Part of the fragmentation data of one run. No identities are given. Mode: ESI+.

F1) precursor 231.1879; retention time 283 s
Big peaks (above 25% of base peak) | 132.0676; 231.1872
Mid-size peaks (5-25%) | 45.9007; 83.0130; 99.0391; 119.0610; 121.0289; 123.0058; 130.0760; 131.0578; 141.0318; 142.0810; 143.1057; 145.0761; 146.0778; 155.0612; 157.1019; 159.0974; 174.9664; 178.1423; 199.1340; 203.1532; 217.1599
Small peaks (below 5%) | 94.0742; 105.0284; 131.0804; 133.1019; 138.0976; 150.1483; 158.0919; 159.1188; 160.1211; 173.0986; 185.0935; 201.1708; 213.1386

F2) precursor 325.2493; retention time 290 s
Big peaks (above 25% of base peak) | 105.0342; 159.0792; 173.0610; 173.0985; 243.1022; 307.1131
Mid-size peaks (5-25%) | 93.0700; 105.0609; 127.0396; 136.0882; 145.0637; 147.0455; 147.0817; 160.0846; 161.1391; 171.1201; 174.0579; 201.0916; 201.1227; 207.1428; 217.1949; 224.1104; 227.1780; 229.0882; 244.0950; 245.2007; 247.1058; 247.1330; 248.1017; 248.1300; 261.1150; 262.1212; 273.1827; 292.2076; 307.1411; 323.1422

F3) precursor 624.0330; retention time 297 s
Big peaks (above 25% of base peak) | 622.0286
Mid-size peaks (5-25%) | 393.9705; 477.9877; 540.0042; 558.0136

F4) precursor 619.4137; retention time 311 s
Big peaks (above 25% of base peak) | 393.9725; 477.9902; 540.0065; 558.0151
Mid-size peaks (5-25%) | 289.9453; 291.9373; 311.9524; 331.9522; 351.9669; 395.9695; 411.9849; 413.9742; 415.9706; 455.9847; 457.9850; 475.9916; 478.9774; 496.0056; 541.0059; 559.0261
Small peaks (below 5%) | 228.9752; 248.9832; 269.9387; 333.9510; 353.9556; 373.9711

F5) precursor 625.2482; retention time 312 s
Big peaks (above 25% of base peak) | 622.0289; 623.0288
Mid-size peaks (5-25%) | 324.1217; 540.0073
Small peaks (below 5%) | 393.9737; 413.9778; 477.9913; 541.0059; 558.0172

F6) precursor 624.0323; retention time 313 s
Big peaks (above 25% of base peak) | 622.0286
Mid-size peaks (5-25%) | 477.9902; 540.0059

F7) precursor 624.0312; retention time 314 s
Big peaks (above 25% of base peak) | 622.0284
Mid-size peaks (5-25%) | 477.9871; 540.0049; 558.0173

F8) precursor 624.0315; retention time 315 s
Big peaks (above 25% of base peak) | 622.0292
Mid-size peaks (5-25%) | 540.0045

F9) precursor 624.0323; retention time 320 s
Big peaks (above 25% of base peak) | 622.0290
Mid-size peaks (5-25%) | 540.0065
Small peaks (below 5%) | 477.9870; 558.0143

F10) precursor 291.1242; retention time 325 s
Big peaks (above 25% of base peak) | 105.0327; 173.0602
Mid-size peaks (5-25%) | 46.0248; 61.9748; 84.9246; 103.9612; 105.0694; 111.0441; 128.0649; 129.0680; 133.0985; 143.0832; 145.0663; 154.0699; 155.0873; 156.0930; 164.0705; 174.0670; 185.0964; 203.1047; 204.1104; 204.1318; 213.0910; 215.1056; 229.1317; 232.0998; 233.1084; 248.1476; 273.1623; 289.1103
Small peaks (below 5%) | 125.0499; 135.0487; 157.0694; 170.1134; 198.9853; 208.1229

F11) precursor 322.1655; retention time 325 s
Big peaks (above 25% of base peak) | 105.0328; 109.0629; 113.9957; 130.0852; 131.0906; 141.0554; 144.0851; 153.0718; 155.0835; 161.0989; 171.1004; 173.0579; 174.1100; 185.0927; 192.1006; 202.0970; 203.0704; 203.1075; 203.1329; 211.1130; 213.1415; 217.1666; 224.0957; 230.1271; 231.1040; 232.1142; 233.1453; 234.0997; 238.1140; 239.1067; 241.1002; 245.1100; 252.1291; 267.1521; 268.1538; 293.1655

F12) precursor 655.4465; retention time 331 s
Big peaks (above 25% of base peak) | 622.0275
Mid-size peaks (5-25%) | 133.0848; 177.1089; 540.0043; 558.0172; 623.0293; 624.0348
Small peaks (below 5%) | 128.1105; 140.0912; 287.6965; 391.0248; 475.9969

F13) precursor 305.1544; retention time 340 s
Big peaks (above 25% of base peak) | 105.0331; 173.0606; 185.0970; 231.1021; 245.1172
Mid-size peaks (5-25%) | 83.9069; 105.0548; 111.0452; 115.0556; 129.0136; 137.0901; 138.1351; 139.0036; 142.8347; 145.0618; 147.0819; 155.0613; 157.0655; 159.0811; 159.9702; 161.0982; 170.0923; 171.0825; 171.1447; 173.0936; 179.1045; 195.0811; 203.1100; 217.1521; 234.2002; 241.0929; 246.1195; 261.1365; 274.1163; 289.1327; 291.1242

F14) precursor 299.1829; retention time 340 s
Big peaks (above 25% of base peak) | 299.1837
Mid-size peaks (5-25%) | 98.9679; 109.0959; 119.0854; 121.1011; 137.0923; 149.1000; 149.1340; 155.0885; 155.1058; 159.1137; 163.1168; 172.1477; 179.1125; 181.1006; 188.1006; 197.1160; 198.9988; 199.9402; 207.1030; 208.9988; 233.1514; 239.0914; 241.1405; 252.0944; 261.0379; 266.1777; 296.7483; 297.1354

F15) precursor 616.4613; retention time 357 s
Big peaks (above 25% of base peak) | 106.0663; 115.0768; 117.0975; 162.1126; 169.1138; 175.1331; 222.9719; 228.1654; 230.8253; 243.9399; 248.0004; 250.1815; 268.9749; 271.1448; 274.9761; 279.9778; 280.1841; 287.9459; 290.9432; 309.8376; 332.3972; 340.1311; 356.2410; 380.9571; 390.1678; 393.9621; 395.1523; 412.1828; 418.0330; 432.8347; 453.8981; 512.4464; 539.9930; 558.0290; 599.4174; 614.0132

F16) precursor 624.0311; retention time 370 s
Big peaks (above 25% of base peak) | 622.0289
Mid-size peaks (5-25%) | 540.0052
Small peaks (below 5%) | 477.9900

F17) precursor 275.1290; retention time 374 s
Big peaks (above 25% of base peak) | 105.0334; 169.1036
Mid-size peaks (5-25%) | 91.0513; 99.0823; 105.0793; 106.0346; 108.8677; 109.1044; 128.0653; 129.0664; 131.0758; 132.0886; 132.9585; 141.0734; 144.0885; 153.0693; 154.0768; 157.1032; 167.0718; 167.1103; 170.1040; 171.1142; 173.0593; 174.0659; 179.0897; 181.0550; 183.0700; 187.1108; 197.1015; 209.1424; 214.0103; 215.1047; 216.1040; 219.0489; 226.9953; 235.1260

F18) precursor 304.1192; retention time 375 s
Big peaks (above 25% of base peak) | 105.0331; 169.1021; 215.1090
Mid-size peaks (5-25%) | 45.0517; 88.9873; 93.0394; 94.0587; 115.0576; 129.0687; 133.0614; 141.0729; 143.0825; 145.0687; 149.1315; 154.0785; 154.1044; 159.0867; 171.0770; 171.1190; 173.0613; 179.0830; 182.0865; 187.0799; 187.1120; 188.0759; 197.1012; 213.2518; 214.8344; 243.1042; 247.1320; 280.9934
Small peaks (below 5%) | 142.0727; 155.0364; 158.0668; 225.0880; 242.2192

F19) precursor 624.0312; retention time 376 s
Big peaks (above 25% of base peak) | 622.0291
Mid-size peaks (5-25%) | 540.0065
Small peaks (below 5%) | 477.9897; 558.0147

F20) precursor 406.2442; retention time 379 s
Big peaks (above 25% of base peak) | 177.1288; 205.1234; 237.1513; 265.1453
Mid-size peaks (5-25%) | 121.0999; 149.1321; 178.1312; 187.1143; 203.1082; 206.1283; 209.1565; 233.1193; 238.1531; 263.1261; 266.1467; 269.1747; 297.1728; 329.1970
Small peaks (below 5%) | 149.0963; 159.1176; 175.1171; 215.1080; 219.1406; 267.1508; 270.1809

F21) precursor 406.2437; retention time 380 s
Big peaks (above 25% of base peak) | 177.1286; 205.1234; 237.1481; 265.1453
Mid-size peaks (5-25%) | 129.0556; 149.1340; 159.1226; 175.1103; 178.1340; 187.1122; 203.1080; 204.1113; 206.1275; 207.1345; 209.1544; 210.1532; 219.1365; 233.1206; 235.1360; 238.1525; 263.1292; 264.1317; 266.1505; 267.1602; 269.1765; 295.1511; 297.1724; 329.1972
Small peaks (below 5%) | 121.0984; 149.0961; 150.1379; 234.1270; 247.1325

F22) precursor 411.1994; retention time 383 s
Big peaks (above 25% of base peak) | 411.1975
Mid-size peaks (5-25%) | 125.1009; 150.1336; 151.1023; 159.1261; 177.1351; 184.8893; 187.1035; 187.9286; 189.1190; 193.1105; 206.1223; 207.1315; 233.2241; 238.1638; 239.1607; 242.9934; 244.9595; 248.9719; 258.9440; 259.1392; 262.8657; 262.9738; 263.1430; 266.1518; 267.1499; 270.1893; 271.1217; 271.1886; 276.8421; 283.2879; 298.1791; 301.8669; 325.1284; 348.7851; 360.2038

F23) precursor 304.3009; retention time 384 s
Big peaks (above 25% of base peak) | 91.0522; 212.2362; 304.3045
Mid-size peaks (5-25%) | 59.9777; 92.0579; 109.1043; 113.0577; 119.9483; 121.9010; 135.0740; 140.8947; 148.1181; 151.1171; 155.0561; 157.1007; 160.8868; 169.1059; 171.0857; 175.0215; 182.0731; 190.1733; 200.0468; 201.0978; 205.1984; 213.2417; 229.1033; 249.1571; 252.9663; 275.1243

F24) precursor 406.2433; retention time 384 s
Big peaks (above 25% of base peak) | 177.1278; 205.1237; 237.1501; 265.1449
Mid-size peaks (5-25%) | 149.1305; 159.1174; 175.1100; 178.1310; 203.1071; 206.1276; 209.1523; 219.1382; 233.1182; 235.1343; 238.1548; 266.1497; 269.1800; 297.1684; 329.1966
Small peaks (below 5%) | 121.1024; 149.0994; 234.1217; 247.1350; 263.1313; 279.1615

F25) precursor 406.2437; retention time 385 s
Big peaks (above 25% of base peak) | 177.1282; 205.1236; 237.1496; 265.1451; 266.1482
Mid-size peaks (5-25%) | 121.1016; 149.1317; 159.1179; 161.0991; 178.1322; 203.1111; 206.1243; 209.1536; 219.1417; 233.1152; 238.1517; 249.1191; 263.1253; 269.1780; 297.1688
Small peaks (below 5%) | 149.0971; 175.1137; 187.1138; 215.1098; 270.1725; 329.1977

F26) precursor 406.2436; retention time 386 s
Big peaks (above 25% of base peak) | 177.1280; 205.1238; 237.1477; 265.1448
Mid-size peaks (5-25%) | 95.0527; 119.0860; 121.1035; 135.1191; 149.0966; 149.1332; 159.1136; 163.1086; 178.1336; 191.1062; 203.1119; 206.1271; 207.1333; 219.1409; 233.1179; 234.1148; 238.1533; 251.1280; 266.1465; 268.1553; 269.1795; 279.1561; 297.1696
Small peaks (below 5%) | 133.0985; 175.9595; 188.1224; 192.1169; 193.1024; 209.1601; 223.1323; 263.1284; 270.1730

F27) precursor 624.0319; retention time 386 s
Big peaks (above 25% of base peak) | 622.0284
Mid-size peaks (5-25%) | 477.9915; 540.0055
Small peaks (below 5%) | 475.9980

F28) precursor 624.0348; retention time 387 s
Big peaks (above 25% of base peak) | 622.0283
Mid-size peaks (5-25%) | 540.0056; 558.0165
Small peaks (below 5%) | 477.9879

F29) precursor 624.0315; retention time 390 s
Big peaks (above 25% of base peak) | 622.0292
Mid-size peaks (5-25%) | 540.0052
Small peaks (below 5%) | 477.9926

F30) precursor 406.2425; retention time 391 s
Big peaks (above 25% of base peak) | 163.1111; 191.1089; 192.1138; 205.1209; 237.1488; 251.1286; 252.1400; 265.1445
Mid-size peaks (5-25%) | 66.9931; 73.0354; 105.0346; 107.0804; 121.0617; 135.1158; 145.1087; 146.0996; 150.1052; 173.0959; 177.1274; 189.0950; 195.1356; 207.1366; 219.1000; 219.1365; 220.1078; 223.1343; 223.2245; 224.0928; 225.1508; 255.1599; 266.1488; 269.1708; 273.1065; 306.1561; 322.0811; 347.1757

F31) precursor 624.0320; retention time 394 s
Big peaks (above 25% of base peak) | 622.0297
Mid-size peaks (5-25%) | 477.9882; 540.0065; 558.0179
Small peaks (below 5%) | 475.9925

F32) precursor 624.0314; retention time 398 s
Big peaks (above 25% of base peak) | 622.0289
Mid-size peaks (5-25%) | 477.9883; 540.0028
Small peaks (below 5%) | 558.0140

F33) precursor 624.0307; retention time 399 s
Big peaks (above 25% of base peak) | 622.0290
Mid-size peaks (5-25%) | 540.0054

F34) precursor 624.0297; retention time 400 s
Big peaks (above 25% of base peak) | 622.0287
Mid-size peaks (5-25%) | 455.9868; 475.9965; 477.9898; 540.0063; 558.0155
Small peaks (below 5%) | 393.9732; 624.0325

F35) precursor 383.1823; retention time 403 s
Big peaks (above 25% of base peak) | 105.0321; 185.0974; 245.1192; 246.1243; 305.1389
Mid-size peaks (5-25%) | 106.0369; 107.0804; 129.0677; 139.0363; 147.0807; 147.1156; 153.0669; 155.0852; 156.0783; 163.1165; 168.0733; 169.0970; 171.0821; 172.0818; 173.0647; 173.0856; 181.0982; 200.0949; 213.0912; 217.0853; 228.0723; 231.1009; 236.2041; 239.2021; 241.0882; 247.1216; 260.1455; 273.1176; 291.1207; 302.1077; 311.1306

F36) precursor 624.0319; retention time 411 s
Big peaks (above 25% of base peak) | 622.0285
Mid-size peaks (5-25%) | 477.9860; 540.0047; 558.0195
Small peaks (below 5%) | 413.9781

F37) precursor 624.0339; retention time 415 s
Big peaks (above 25% of base peak) | 622.0284
Mid-size peaks (5-25%) | 477.9864; 540.0060; 558.0110
Small peaks (below 5%) | 393.9716

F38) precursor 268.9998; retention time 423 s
Big peaks (above 25% of base peak) | 98.9851
Mid-size peaks (5-25%) | 107.9485; 123.0896; 129.0733; 177.1644; 183.0943; 189.1629; 211.1431; 215.1523; 234.1180; 250.1816

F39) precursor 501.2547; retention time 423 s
Big peaks (above 25% of base peak) | 501.2558
Mid-size peaks (5-25%) | 123.0786; 184.8826; 185.8817; 188.0051; 188.0678; 191.1015; 198.9881; 200.1596; 203.0848; 204.9138; 217.8411; 223.0619; 229.0704; 230.9583; 248.9282; 252.9476; 255.9641; 262.9756; 267.1063; 269.0565; 270.9156; 277.1435; 292.9955; 295.2258; 321.0540; 321.1431; 325.2757; 338.9733; 360.8535; 363.1651; 401.8449; 433.3354; 437.2227; 441.2234; 445.1753

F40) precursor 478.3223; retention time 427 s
Big peaks (above 25% of base peak) | 478.3212
Mid-size peaks (5-25%) | 121.0661; 123.0786; 151.1148; 162.1328; 184.8880; 185.8952; 199.8614; 200.0470; 201.1736; 214.9656; 229.0824; 234.8426; 246.9274; 252.8716; 262.9626; 295.1301; 297.1559; 313.8936; 329.2181; 358.1652; 364.1776; 377.1823; 387.1219; 397.2065; 404.7640; 407.1438; 417.3949; 434.2614; 448.2895; 462.2780
Small peaks (below 5%) | 234.9462; 262.9865; 285.1554; 326.1729; 371.1474

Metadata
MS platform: impact
Study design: Marine sea surface water and sea spray aerosol samples were collected over a period of weeks in a mesocosm-type study (CAICE). Surface water was extracted on C18 or carbon (CARB) solid-phase filters and compared with aerosol samples by LC-MS.
Extract: carbon solid-phase filter
Material: sea surface water
Method: injection 20 uL
Project: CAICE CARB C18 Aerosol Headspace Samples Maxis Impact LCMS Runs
